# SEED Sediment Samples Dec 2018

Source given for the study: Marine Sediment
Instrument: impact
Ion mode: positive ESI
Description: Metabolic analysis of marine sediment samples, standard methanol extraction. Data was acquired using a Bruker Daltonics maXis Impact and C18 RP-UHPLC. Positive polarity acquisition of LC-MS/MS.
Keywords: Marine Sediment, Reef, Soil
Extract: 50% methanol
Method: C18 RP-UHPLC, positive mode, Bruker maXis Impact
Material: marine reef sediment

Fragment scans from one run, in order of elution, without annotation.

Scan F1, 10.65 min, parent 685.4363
++++ (>50%) | 685.4357
+ (<5%) | 90.9754 / 323.1441 / 437.2021 / 683.4694

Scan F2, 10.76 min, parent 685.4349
++++ (>50%) | 685.4351
+ (<5%) | 196.8642 / 322.9588 / 683.3615 / 683.5599

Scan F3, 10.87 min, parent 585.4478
++++ (>50%) | 585.4490
++ (5-20%) | 529.3859
+ (<5%) | 80.9457 / 90.9757 / 158.9635 / 162.9957 / 196.8653 / 530.3942 / 558.0208 / 559.0167

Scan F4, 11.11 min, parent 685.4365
++++ (>50%) | 685.4359

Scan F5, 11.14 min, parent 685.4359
++++ (>50%) | 685.4362

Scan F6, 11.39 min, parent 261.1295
++++ (>50%) | 261.1295
++ (5-20%) | 161.0943 / 259.1147
+ (<5%) | 90.9758 / 147.0762 / 245.1495

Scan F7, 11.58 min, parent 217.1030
++++ (>50%) | 217.1026
++ (5-20%) | 80.9470 / 82.9441 / 135.9245

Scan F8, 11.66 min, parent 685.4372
++++ (>50%) | 685.4363
+ (<5%) | 90.9735 / 107.9651 / 140.0661 / 158.9614 / 216.9225 / 226.9480 / 619.5259

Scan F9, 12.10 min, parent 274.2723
++++ (>50%) | 274.2718
++ (5-20%) | 80.9467 / 88.0755 / 106.0869 / 230.1363 / 231.1383 / 231.2509 / 254.2444 / 256.2602 / 272.2611

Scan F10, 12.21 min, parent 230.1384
++++ (>50%) | 124.0858 / 148.0857 / 230.1390
+++ (20-50%) | 107.0590 / 149.0807
++ (5-20%) | 128.9632 / 172.0849 / 189.1120
+ (<5%) | 116.9495 / 129.9712

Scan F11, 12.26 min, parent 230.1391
++++ (>50%) | 124.0852 / 230.1380
+++ (20-50%) | 107.0587 / 148.0856 / 149.0806
++ (5-20%) | 66.0316 / 137.9617 / 172.0835 / 189.1123
+ (<5%) | 96.9364
